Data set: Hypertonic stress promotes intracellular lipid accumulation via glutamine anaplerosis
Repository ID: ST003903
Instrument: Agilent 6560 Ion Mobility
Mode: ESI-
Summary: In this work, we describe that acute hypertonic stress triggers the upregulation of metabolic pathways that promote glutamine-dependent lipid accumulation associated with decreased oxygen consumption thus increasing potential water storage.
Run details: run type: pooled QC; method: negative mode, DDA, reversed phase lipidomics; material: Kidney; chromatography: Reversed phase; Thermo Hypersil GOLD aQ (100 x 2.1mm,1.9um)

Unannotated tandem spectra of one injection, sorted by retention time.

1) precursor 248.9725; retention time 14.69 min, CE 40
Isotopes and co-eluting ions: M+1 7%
244.8215, 10
239.2754, 5
224.9614, 7
206.9554, 13
187.9053, 7
184.9893, 8
184.9704, 5
155.0493, 100
141.9398, 11
109.9224, 8

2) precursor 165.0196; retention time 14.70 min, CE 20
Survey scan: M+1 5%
158.8291, 25
156.7765, 21
142.5428, 52
138.7270, 100
137.6188, 21
135.6485, 62
131.7611, 100
131.1803, 33
126.9726, 67
126.6671, 97
122.8153, 37
112.0394, 84

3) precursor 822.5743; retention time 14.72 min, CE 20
804.7003, 8
755.5683, 7
754.5741, 100
714.2037, 8
702.5566, 13
677.1030, 9
675.1583, 10
639.7471, 13
534.3571, 8
527.0283, 10
418.2719, 13
359.2994, 9
335.2985, 47
309.2814, 8
305.2491, 9
152.9956, 8
140.0039, 13
103.0389, 8

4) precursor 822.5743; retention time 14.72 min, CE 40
822.5861, 8
440.0167, 10
436.2834, 17
434.9901, 10
363.3252, 15
337.3107, 21
335.2944, 100
309.2779, 38
307.2632, 17
305.2435, 17
290.9822, 9
281.2424, 8
277.2171, 9
256.9974, 14
208.9971, 8
196.0357, 13
139.0030, 8
128.9924, 8

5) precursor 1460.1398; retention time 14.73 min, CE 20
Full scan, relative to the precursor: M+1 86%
1460.1418, 19
1441.1024, 4
1420.1752, 4
1417.5723, 3
1400.0380, 3
1396.1185, 3
1158.0590, 4
814.5553, 4
780.5894, 3
754.5738, 6
731.5992, 4
730.5802, 31
729.5597, 28
728.5580, 100
310.2857, 3
309.2837, 9
181.0078, 4
177.0000, 5

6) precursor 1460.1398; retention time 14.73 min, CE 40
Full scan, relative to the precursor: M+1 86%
1319.9780, 8
1318.0298, 8
1122.0171, 10
754.5715, 16
730.5754, 36
729.5669, 37
729.5259, 14
728.5596, 100
728.4908, 8
715.9882, 9
699.9921, 11
691.6036, 8
645.6026, 13
436.2857, 7
335.2965, 11
309.2805, 37
282.2637, 7
255.2352, 20

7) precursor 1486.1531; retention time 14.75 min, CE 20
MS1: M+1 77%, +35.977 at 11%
1486.1411, 25
1467.9130, 3
1467.8748, 4
1466.9401, 4
1386.9659, 5
1261.0653, 4
766.5754, 4
756.5836, 22
755.5856, 27
754.5743, 100
733.5770, 5
730.5758, 29
729.5549, 20
728.5544, 32
704.5658, 6
649.5103, 4
552.8376, 5
335.2971, 16

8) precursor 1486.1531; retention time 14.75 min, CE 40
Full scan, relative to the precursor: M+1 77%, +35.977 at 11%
1413.0652, 6
780.5903, 8
756.5883, 31
755.5765, 21
754.5745, 100
730.5778, 45
728.5632, 52
704.5558, 6
599.4195, 8
437.2801, 5
436.2864, 7
385.2216, 7
336.2952, 17
335.2969, 31
309.2823, 14
307.2699, 13
281.2509, 25
259.2288, 5

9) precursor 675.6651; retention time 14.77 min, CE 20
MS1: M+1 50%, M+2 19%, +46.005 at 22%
675.6662, 100
629.3447, 3
615.9855, 2
555.0452, 2
531.0350, 5
509.0230, 1
496.0717, 2
471.0010, 2
429.1445, 2
380.9970, 3
358.9867, 3
356.0011, 2
321.2036, 3
315.0204, 2
282.9969, 2
274.9922, 3
257.9894, 1
214.9910, 3

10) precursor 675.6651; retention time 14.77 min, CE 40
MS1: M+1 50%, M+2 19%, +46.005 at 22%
675.6668, 100
645.4943, 1
641.1472, 2
627.2248, 6
615.6393, 2
596.0255, 1
586.8095, 1
573.4816, 2
569.5361, 5
553.5071, 3
497.9791, 3
468.0214, 2
422.9760, 6
390.9760, 3
388.9813, 3
372.0133, 4
300.9817, 2
228.0007, 5

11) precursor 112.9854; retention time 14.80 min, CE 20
109.4309, 70
106.7453, 29
106.6447, 58
100.9740, 100

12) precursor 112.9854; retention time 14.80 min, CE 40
113.4392, 100

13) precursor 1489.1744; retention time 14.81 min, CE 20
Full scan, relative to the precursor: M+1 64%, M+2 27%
1489.1841, 18
1467.9058, 12
1443.1002, 11
1403.0347, 10
1380.3472, 15
998.7023, 10
960.3932, 9
817.6013, 10
788.5513, 17
757.5910, 100
756.5906, 65
744.5505, 12
732.5851, 10
731.5735, 40
730.5735, 57
728.5455, 10
641.0202, 19
617.2874, 15

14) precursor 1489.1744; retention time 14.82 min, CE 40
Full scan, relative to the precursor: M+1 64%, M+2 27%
1387.0784, 20
1326.0828, 14
869.0259, 11
848.5980, 20
783.6390, 12
757.5917, 84
756.6393, 16
756.5877, 93
754.5540, 11
731.9760, 12
731.5737, 78
730.5712, 100
704.5604, 21
605.9734, 17
336.2928, 13
335.2914, 11
310.2843, 14
281.2481, 28

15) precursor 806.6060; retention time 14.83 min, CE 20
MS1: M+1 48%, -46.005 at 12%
806.6082, 51
756.5854, 13
747.5503, 12
746.6171, 100
745.5610, 16
705.0027, 15
618.9819, 12
408.0140, 14
384.9886, 13
362.3125, 18
361.3086, 81
359.2948, 14
310.2869, 18
309.2779, 11
295.2548, 15
283.2581, 27
255.2312, 12
149.0607, 10

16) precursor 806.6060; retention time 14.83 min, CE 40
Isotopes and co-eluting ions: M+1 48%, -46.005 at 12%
763.5175, 17
746.6208, 42
702.7145, 16
530.0008, 24
470.9792, 17
403.2585, 15
401.2468, 14
361.3144, 100
335.0098, 20
323.9955, 18
315.2978, 16
311.2906, 18
296.2527, 15
295.2642, 20
286.0153, 29
255.2327, 78
197.0054, 24
169.0427, 22

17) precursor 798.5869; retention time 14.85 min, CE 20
758.0652, 13
738.5763, 23
731.5858, 31
730.5729, 83
595.0380, 11
534.3541, 28
528.9533, 13
513.3679, 10
506.3219, 11
489.9848, 11
460.2802, 11
448.9804, 15
407.0106, 15
363.3297, 17
337.3088, 49
335.2925, 21
310.2780, 16
281.2478, 100

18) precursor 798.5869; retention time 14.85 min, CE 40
543.9781, 5
480.3053, 6
438.2962, 8
421.2870, 8
420.2859, 8
365.3417, 17
363.9934, 7
337.3102, 25
336.2994, 6
335.2941, 12
309.2817, 55
283.2628, 13
282.2513, 8
281.2484, 100
243.1245, 6
230.0193, 5
140.0108, 8
112.0553, 6

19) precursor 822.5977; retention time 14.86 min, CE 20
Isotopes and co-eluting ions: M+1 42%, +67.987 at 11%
822.6024, 64
804.6978, 6
803.0493, 6
772.5850, 11
754.5715, 38
707.3935, 7
664.6201, 9
638.9747, 12
554.0643, 9
500.2797, 7
470.9997, 7
339.3215, 21
330.7438, 8
304.9992, 9
303.2325, 100
286.7094, 7
166.9939, 9
121.9962, 6

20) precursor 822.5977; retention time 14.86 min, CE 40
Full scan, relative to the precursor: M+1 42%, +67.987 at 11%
734.7178, 38
625.0673, 23
622.0287, 22
569.0380, 32
451.0236, 26
405.0124, 28
392.9803, 31
360.9970, 30
339.3268, 64
335.2932, 45
311.2965, 36
308.2628, 37
307.2634, 100
303.2331, 71
270.2445, 45
204.9895, 30
196.0348, 26
122.0022, 26

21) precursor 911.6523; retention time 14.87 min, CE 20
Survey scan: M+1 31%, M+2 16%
865.5739, 20
852.6436, 10
851.6371, 100
783.6292, 14
697.0201, 10
684.0256, 14
677.6905, 18
664.0043, 12
618.0317, 19
581.9913, 15
555.4327, 9
439.3701, 10
402.0151, 10
283.2590, 19
278.2227, 15
246.9860, 16
113.9842, 18
112.9857, 48

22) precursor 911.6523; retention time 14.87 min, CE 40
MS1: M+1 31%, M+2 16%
693.3617, 38
617.9528, 27
563.3897, 38
553.3607, 40
552.0381, 35
521.9838, 32
467.9860, 36
435.0929, 30
380.9902, 55
360.3022, 33
337.3128, 29
334.2812, 83
306.2531, 54
262.0099, 38
241.0440, 43
240.9868, 33
141.0526, 37
112.9842, 100

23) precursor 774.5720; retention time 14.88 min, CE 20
688.5316, 22
687.5364, 97
673.4769, 18
531.0432, 17
511.0214, 17
485.9733, 26
482.9802, 24
481.3125, 31
455.0484, 18
423.9941, 34
405.2776, 100
377.2547, 19
330.0028, 18
327.1090, 20
311.2900, 44
310.2860, 57
282.2467, 32
112.9837, 34

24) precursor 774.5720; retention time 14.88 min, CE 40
644.3605, 30
601.6188, 16
452.7244, 17
446.9896, 24
419.2574, 18
405.2764, 73
361.0135, 24
312.3018, 30
311.2835, 26
310.2849, 49
309.2846, 61
284.2657, 51
283.2655, 100
281.2480, 61
197.0388, 19
177.1423, 22
140.0116, 28
121.0244, 23

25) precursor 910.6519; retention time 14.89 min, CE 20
864.5679, 33
851.6352, 30
850.6352, 100
783.6044, 11
779.5506, 10
725.0156, 15
687.0044, 10
652.6237, 9
618.0867, 10
617.0287, 9
590.9988, 13
590.4134, 19
570.0386, 19
551.4738, 9
430.2209, 22
428.9858, 10
423.0026, 10
305.2556, 19

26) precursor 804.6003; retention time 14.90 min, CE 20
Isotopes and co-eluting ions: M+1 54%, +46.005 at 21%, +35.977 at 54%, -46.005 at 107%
758.6758, 5
745.5966, 30
745.5546, 9
744.5920, 100
678.0686, 9
673.0605, 8
522.0734, 5
521.0201, 4
494.3508, 5
295.2611, 21
281.2483, 53
279.0189, 7
267.2366, 5
255.2341, 11
253.2176, 22
240.9876, 5
220.9805, 5
118.9898, 9

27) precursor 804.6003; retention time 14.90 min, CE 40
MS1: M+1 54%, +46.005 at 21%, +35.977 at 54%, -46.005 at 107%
786.7444, 9
744.5986, 34
634.6119, 10
555.9561, 13
360.9897, 13
309.2803, 10
295.2638, 35
283.2644, 15
281.2477, 100
269.2463, 15
264.9854, 9
256.2375, 15
255.2312, 39
253.2142, 9
168.0395, 10
136.0747, 12
121.0408, 9
112.9882, 12

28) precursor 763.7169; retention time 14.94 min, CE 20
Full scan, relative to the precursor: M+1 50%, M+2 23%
763.7156, 100
745.7095, 14
729.7076, 5
704.6932, 4
704.5583, 20
703.5483, 5
702.5343, 3
674.4775, 3
597.0364, 3
477.3956, 4
454.9552, 5
412.3512, 7
389.2046, 5
290.9885, 5
256.2340, 9
255.2312, 12
239.0152, 4
220.9771, 6

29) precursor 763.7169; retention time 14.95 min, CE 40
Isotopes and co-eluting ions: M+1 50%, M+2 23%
763.7126, 100
745.7063, 29
729.7165, 15
718.7161, 15
717.7063, 17
705.6923, 12
701.7140, 25
676.0259, 12
604.6209, 12
466.3253, 21
405.9948, 16
301.0109, 17
256.2358, 18
255.2300, 47
194.0443, 14
193.0871, 19
189.0167, 19
168.9907, 19

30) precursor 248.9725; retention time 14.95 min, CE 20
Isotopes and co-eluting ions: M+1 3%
248.9736, 100
241.8765, 2
221.0313, 2
220.8194, 1
218.9120, 2
218.1155, 13
208.9868, 38
205.1546, 23
204.0597, 1
204.0299, 3
203.9923, 55
194.9122, 2
193.8020, 2
169.1119, 1
151.1000, 1
137.0013, 28
133.9169, 1
127.9932, 2

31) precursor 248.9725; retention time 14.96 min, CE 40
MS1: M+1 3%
244.7562, 6
232.9946, 3
223.2231, 13
215.2648, 3
213.0820, 4
180.8238, 15
167.9655, 5
133.8606, 12
116.9954, 100

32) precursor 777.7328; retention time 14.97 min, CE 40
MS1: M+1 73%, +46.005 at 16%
777.7342, 40
734.7074, 11
718.7166, 17
718.6757, 10
717.7137, 100
715.7348, 20
689.6785, 9
596.4500, 8
469.9968, 8
422.9828, 17
411.9917, 7
407.3854, 15
384.9909, 9
334.9911, 12
281.8545, 18
255.2335, 23
241.2171, 20
156.9884, 12

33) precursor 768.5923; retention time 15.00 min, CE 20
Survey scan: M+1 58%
768.5906, 96
648.8905, 15
561.9596, 10
524.9878, 10
499.0000, 16
480.3022, 10
476.3195, 9
464.3128, 16
422.2599, 14
349.3130, 100
335.2954, 49
324.9768, 10
324.2957, 12
323.2954, 36
321.2816, 40
256.9498, 18
255.1890, 12
216.9880, 11

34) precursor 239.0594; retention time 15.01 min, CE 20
221.8643, 39
212.1745, 45
150.9035, 100
143.8220, 19
143.1058, 32
125.0874, 23

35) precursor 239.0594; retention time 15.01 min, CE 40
207.2356, 10
205.9064, 100
195.2374, 20
165.9036, 8
163.8100, 10
159.8209, 14
139.9952, 15
114.9506, 27

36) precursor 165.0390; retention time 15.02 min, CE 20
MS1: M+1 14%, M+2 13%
152.1703, 9
149.0090, 100
146.1664, 7
139.0621, 8
134.1061, 23

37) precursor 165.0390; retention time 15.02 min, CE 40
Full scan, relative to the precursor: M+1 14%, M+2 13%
161.6767, 39
158.4963, 43
151.2453, 24
145.5030, 100
143.8388, 29
134.2028, 29

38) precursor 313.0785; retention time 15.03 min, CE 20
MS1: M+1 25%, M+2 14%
297.1387, 3
292.9997, 33
288.9200, 5
272.9761, 36
253.0659, 3
252.9868, 76
251.8065, 13
244.9794, 23
226.0317, 2
207.2456, 2
183.1765, 100
171.0116, 2
163.0145, 3

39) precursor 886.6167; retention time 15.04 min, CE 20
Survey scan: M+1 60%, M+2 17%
886.6200, 5
826.6356, 10
809.0395, 4
768.0269, 3
767.0248, 5
758.6154, 4
705.0230, 3
658.0359, 3
623.0201, 6
412.0348, 6
309.2812, 8
303.1098, 6
271.1346, 4
249.0113, 7
150.9979, 11
113.9894, 4
112.9862, 100
103.0004, 9

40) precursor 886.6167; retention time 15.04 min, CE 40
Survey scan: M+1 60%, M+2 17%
787.0028, 5
759.5938, 7
581.3020, 4
567.0040, 12
520.9849, 21
424.9952, 3
405.2809, 12
404.0122, 6
389.0051, 5
377.9892, 4
339.3259, 8
337.3030, 7
312.9926, 3
309.2780, 61
283.2692, 11
281.2457, 22
185.0035, 4
112.9860, 100

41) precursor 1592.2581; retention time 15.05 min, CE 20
1592.2540, 34
1532.3170, 4
1532.2274, 5
1248.9152, 2
860.5892, 2
844.6439, 4
844.5707, 4
819.6302, 18
818.6262, 100
817.6566, 8
817.6125, 4
792.6046, 12
758.6095, 20
757.6172, 2
733.5858, 3
628.3236, 2
382.9059, 2
273.7874, 2

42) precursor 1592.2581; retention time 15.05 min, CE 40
1532.2231, 2
863.7148, 2
819.6733, 4
819.6287, 9
818.6245, 45
792.6028, 10
784.6205, 10
782.5937, 3
759.6036, 9
759.2549, 3
758.6064, 100
757.5863, 3
757.0116, 2
732.5868, 10
713.5452, 3
641.0593, 3
499.0356, 3
283.2636, 5

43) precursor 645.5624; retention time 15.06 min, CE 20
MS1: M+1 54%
645.5589, 100
586.1176, 15
580.9457, 17
568.4276, 7
504.9829, 6
502.0068, 13
484.9996, 8
476.9970, 5
446.9791, 4
408.0063, 7
388.9990, 6
357.0106, 13
314.9922, 5
272.9893, 6
265.0194, 7
217.0347, 10
168.9888, 26
160.9879, 6

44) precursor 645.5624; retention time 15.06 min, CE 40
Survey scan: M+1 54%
645.5627, 66
628.2856, 35
625.0385, 50
602.9640, 32
566.0430, 28
457.9848, 29
428.9936, 29
409.9992, 82
402.0246, 39
401.0023, 33
397.0164, 38
396.9825, 65
354.9940, 22
244.9844, 32
212.9917, 28
142.9900, 47
141.0918, 100
109.0682, 71

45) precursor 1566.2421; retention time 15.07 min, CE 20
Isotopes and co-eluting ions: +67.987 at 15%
1566.2346, 57
1507.2209, 5
1506.2366, 9
1506.1892, 4
1063.2751, 6
906.0723, 10
819.6274, 25
818.6275, 100
794.6202, 10
793.6134, 8
792.6113, 85
790.0198, 5
764.7106, 5
758.6061, 35
732.5859, 9
309.2758, 12
281.2477, 5
255.2293, 9

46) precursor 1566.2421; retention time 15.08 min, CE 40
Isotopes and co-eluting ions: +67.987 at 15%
1507.2145, 4
1506.7560, 5
1486.1119, 6
1467.9005, 4
1447.2993, 4
819.6254, 9
819.2784, 4
818.6254, 50
818.5761, 4
793.6005, 4
792.6130, 42
758.6033, 100
733.5897, 12
732.5923, 50
732.5192, 4
256.2393, 3
255.2305, 6
170.0040, 7

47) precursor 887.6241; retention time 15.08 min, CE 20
852.0527, 4
828.6415, 9
827.6356, 100
708.0306, 4
561.3796, 4
526.9647, 3
453.0462, 7
369.7178, 5
364.3223, 6
338.3104, 7
338.2752, 4
337.3135, 3
309.2777, 8
283.2637, 5
281.2528, 10
236.0091, 5
127.0752, 8
112.9869, 18

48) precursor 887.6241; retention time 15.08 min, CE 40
827.6398, 18
767.0516, 16
607.0266, 19
488.9971, 16
419.2574, 20
364.3306, 29
363.3251, 63
338.3136, 19
337.3141, 76
335.2860, 16
311.1626, 16
310.2809, 47
309.2859, 25
282.2505, 78
281.2461, 100
243.0126, 18
168.0424, 15
112.9852, 51

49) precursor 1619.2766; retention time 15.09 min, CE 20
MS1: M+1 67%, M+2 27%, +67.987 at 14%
1619.2723, 100
1592.4489, 4
1559.2498, 11
871.6532, 6
870.6644, 8
846.7175, 4
845.6456, 60
844.6448, 29
820.6440, 5
819.6358, 58
818.6274, 73
785.6176, 6
784.6309, 5
759.6024, 14
758.6048, 11
755.9479, 6
755.7791, 14
732.5864, 4

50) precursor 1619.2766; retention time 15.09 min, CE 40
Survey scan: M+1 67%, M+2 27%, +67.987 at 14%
1239.0947, 17
845.6440, 91
844.6391, 86
825.7418, 14
819.6328, 84
818.6186, 37
812.6367, 12
811.6262, 13
807.6091, 14
798.6626, 11
786.6196, 15
785.6263, 80
784.6249, 49
783.6401, 19
772.5790, 11
760.6136, 13
759.6097, 70
758.6042, 100

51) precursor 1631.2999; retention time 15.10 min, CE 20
1631.3022, 51
1572.2977, 2
1571.2800, 8
1458.0627, 3
1425.7004, 6
861.2176, 2
859.7005, 2
858.6727, 20
858.6219, 2
857.6759, 100
819.6409, 4
818.6295, 9
817.6166, 4
798.6512, 7
797.6541, 17
772.6356, 3
193.3173, 6
124.1520, 4

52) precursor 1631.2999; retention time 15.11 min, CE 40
1571.2891, 2
1168.0154, 1
1159.0764, 2
858.6759, 6
858.0325, 2
857.6752, 44
857.5238, 1
818.6311, 5
804.7457, 1
804.7158, 2
798.6544, 21
798.6044, 3
797.6533, 100
784.6258, 2
771.6276, 1
759.5482, 1
758.6053, 12
283.2638, 3

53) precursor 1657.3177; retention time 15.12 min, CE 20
1657.3169, 35
1637.2852, 5
1597.2885, 3
1442.5281, 2
868.6359, 3
861.0171, 3
858.6747, 6
858.3129, 3
857.6752, 100
844.6479, 10
832.6655, 3
798.6635, 6
797.6472, 39
704.1821, 4
632.5853, 2
570.4604, 2
186.9971, 10
112.9839, 8

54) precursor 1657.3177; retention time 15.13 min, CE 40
1597.2961, 5
872.6683, 3
859.6734, 4
858.6847, 10
857.6762, 66
845.6332, 6
844.6363, 7
843.5808, 5
831.6635, 3
823.6620, 4
798.6548, 26
798.6036, 4
797.6528, 100
784.6230, 9
783.6522, 5
771.6129, 3
760.1030, 3
422.0038, 3

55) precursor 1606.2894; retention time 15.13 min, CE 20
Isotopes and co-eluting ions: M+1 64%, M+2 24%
1606.2919, 100
1483.5753, 17
859.6749, 9
858.6830, 81
857.6796, 61
832.6618, 37
832.5969, 10
831.6559, 31
819.6362, 11
799.6249, 6
798.6564, 29
797.6437, 21
792.6200, 11
773.5881, 9
772.6425, 9
771.6343, 12
283.1291, 8
259.0430, 9

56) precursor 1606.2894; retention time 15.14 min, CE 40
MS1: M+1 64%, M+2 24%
1546.2754, 8
1075.5790, 9
858.6816, 53
857.6703, 28
832.6531, 12
832.6093, 12
831.6568, 20
799.6550, 10
798.6576, 100
797.6503, 47
774.1532, 9
772.6451, 52
771.6392, 88
759.6057, 16
758.5905, 12
754.6174, 9
281.2493, 12
254.9857, 13

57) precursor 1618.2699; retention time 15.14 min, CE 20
1618.2717, 97
1558.2308, 20
871.8981, 7
870.6522, 7
869.6464, 5
858.6837, 12
844.6383, 100
843.6425, 8
843.5932, 16
831.6588, 20
819.6228, 13
818.6193, 64
811.6462, 9
798.6609, 6
791.9771, 24
785.6213, 5
783.6345, 7
758.6013, 38

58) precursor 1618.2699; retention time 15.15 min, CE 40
1518.9790, 8
1305.0251, 13
870.6382, 8
867.0789, 10
858.6729, 9
845.6413, 14
844.6443, 45
818.6285, 38
804.7466, 11
785.6249, 16
784.6239, 100
772.6443, 8
771.6356, 82
759.6101, 21
759.5565, 8
758.6081, 89
427.5181, 10
309.2750, 22

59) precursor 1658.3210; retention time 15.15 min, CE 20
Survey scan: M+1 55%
1658.3234, 93
1640.1266, 7
1637.6874, 6
1598.2861, 8
1490.1772, 6
1121.3085, 11
860.6454, 7
858.6776, 63
857.6747, 100
845.6353, 14
845.0774, 6
844.6400, 10
831.6567, 14
823.6672, 16
798.6470, 8
797.6507, 40
783.6319, 6
772.6254, 8

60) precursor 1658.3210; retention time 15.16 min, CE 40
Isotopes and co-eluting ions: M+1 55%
1598.1118, 6
885.5406, 6
883.6530, 6
859.6728, 8
858.6769, 39
857.6746, 32
845.6339, 13
844.6504, 10
800.6042, 6
799.5117, 5
799.1852, 6
798.6591, 45
797.6509, 100
785.6212, 7
784.6155, 13
772.6467, 8
611.5494, 11
464.3787, 8

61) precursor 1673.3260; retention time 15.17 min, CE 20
1673.3154, 87
1628.6887, 8
1613.3291, 14
1613.2896, 17
860.6723, 10
860.6405, 8
859.6840, 23
858.6755, 38
857.6733, 100
831.6542, 23
800.6440, 8
798.6543, 8
797.6508, 25
771.6348, 11
761.0602, 9
753.6072, 6
253.8690, 9
180.2354, 12

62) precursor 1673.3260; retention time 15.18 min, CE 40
1607.1667, 7
874.6614, 4
860.5410, 4
859.6741, 11
858.6805, 19
857.6725, 55
831.6583, 13
801.6266, 5
800.6559, 17
800.6155, 8
799.6605, 14
798.8792, 4
798.6570, 35
797.6553, 100
771.6360, 15
309.2820, 8
122.9817, 6
112.9844, 6

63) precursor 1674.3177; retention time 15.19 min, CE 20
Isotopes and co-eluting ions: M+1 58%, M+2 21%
1674.3185, 100
1614.3335, 12
1614.2900, 8
1579.5627, 13
899.6589, 8
886.5969, 9
860.6833, 22
859.6785, 20
858.6796, 87
857.6740, 54
833.6534, 8
832.6657, 21
831.6562, 8
798.6544, 38
797.6584, 35
772.6376, 16
771.6302, 8
173.2630, 8

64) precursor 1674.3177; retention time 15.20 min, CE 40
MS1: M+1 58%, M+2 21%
1614.2780, 8
887.6485, 11
886.6545, 9
861.6483, 9
858.6755, 45
857.6771, 55
831.6528, 11
828.6713, 9
801.6127, 11
800.6572, 12
799.6609, 28
798.6582, 100
797.6512, 98
772.6359, 19
771.6324, 20
584.4983, 15
584.3695, 10
554.9972, 10

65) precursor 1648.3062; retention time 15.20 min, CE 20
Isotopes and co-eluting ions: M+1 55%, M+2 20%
1648.3016, 100
1588.2771, 7
1531.2535, 6
1031.6982, 9
899.6243, 9
861.6873, 7
861.6273, 9
859.6788, 12
858.6756, 9
857.6773, 29
834.6160, 5
833.6655, 19
832.6608, 59
831.6649, 50
799.6552, 7
772.6497, 16
771.6417, 21
273.1306, 6

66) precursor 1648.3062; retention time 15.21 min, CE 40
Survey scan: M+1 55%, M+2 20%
861.6382, 14
859.6813, 14
858.6729, 19
832.6602, 39
831.6588, 29
801.6155, 14
800.6437, 12
800.6080, 11
798.6791, 12
798.6498, 17
774.6559, 11
773.6470, 24
772.6394, 100
772.5871, 18
771.6346, 75
404.2242, 15
283.2636, 12
242.9922, 11

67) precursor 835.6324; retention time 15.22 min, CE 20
799.7339, 5
776.6159, 9
775.6068, 100
774.6534, 13
774.6047, 4
773.6315, 6
447.9976, 6
327.2304, 5
327.0468, 8
314.9796, 13
312.2950, 5
284.2681, 5
256.2386, 7
255.2319, 7
193.0559, 7
173.0454, 9
157.0451, 9
122.9844, 12

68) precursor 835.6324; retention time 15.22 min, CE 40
793.7504, 15
775.6489, 66
774.6409, 29
732.7244, 20
586.9705, 25
514.9750, 16
463.9836, 24
396.9946, 16
339.3244, 31
311.2938, 43
284.2650, 15
283.2647, 56
256.2374, 33
255.2303, 100
170.9821, 24
170.0418, 23
168.0431, 45
122.9790, 18

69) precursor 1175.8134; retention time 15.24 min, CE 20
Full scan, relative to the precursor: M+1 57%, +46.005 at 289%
1159.0277, 27
1158.0559, 35
1071.1813, 79
973.8390, 34
963.1190, 48
954.9365, 50
924.0363, 72
873.5682, 66
858.8042, 58
763.1093, 62
746.5884, 45
684.0114, 62
677.2598, 20
455.0454, 100
429.3545, 52
393.2958, 72
319.1740, 61
215.8160, 28

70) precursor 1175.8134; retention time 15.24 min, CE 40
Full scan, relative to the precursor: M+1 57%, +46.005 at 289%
1175.8064, 39
1047.3959, 43
1018.1664, 48
988.2096, 100
929.0389, 47
899.8438, 43
879.0054, 48
855.8205, 51
799.6074, 61
797.6407, 52
729.7416, 50
702.9974, 59
686.4756, 32
629.9768, 29
514.3670, 34
448.0170, 33
392.9923, 33
219.0042, 96

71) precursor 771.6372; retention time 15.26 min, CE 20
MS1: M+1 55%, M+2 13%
771.6342, 100
733.0270, 37
695.6698, 36
690.9811, 42
651.3837, 41
566.0183, 40
548.9928, 44
488.9958, 73
433.0931, 33
419.0098, 42
396.0240, 93
311.2943, 58
300.9887, 53
283.2600, 70
269.1747, 63
168.9878, 61
162.9996, 84
152.0338, 50

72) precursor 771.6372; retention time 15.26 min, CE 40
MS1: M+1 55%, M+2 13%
548.9717, 52
531.0192, 35
481.4226, 44
474.9878, 36
444.0593, 30
439.2948, 48
371.0282, 49
358.0057, 49
357.2323, 68
321.7200, 33
313.0236, 97
307.0059, 36
298.0943, 100
283.2584, 40
281.2443, 42
168.0411, 62
160.9841, 32
137.0780, 72

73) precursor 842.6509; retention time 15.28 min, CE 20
797.6956, 7
797.6699, 13
796.6630, 100
783.6247, 4
782.6048, 46
757.0591, 9
756.5597, 8
755.5562, 22
703.0069, 5
659.0809, 5
634.6155, 21
616.5966, 5
604.5189, 3
437.2657, 4
419.2571, 5
335.2980, 11
285.0154, 4
125.0229, 4

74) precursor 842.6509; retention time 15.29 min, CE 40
802.9926, 24
783.6389, 40
752.6577, 41
634.6077, 64
472.2874, 27
419.2546, 30
337.3159, 65
335.2940, 48
309.2771, 25
307.2648, 59
305.2475, 29
283.2623, 31
263.2390, 34
171.0059, 35
152.9913, 25
134.9870, 31
113.0247, 33
101.0222, 100
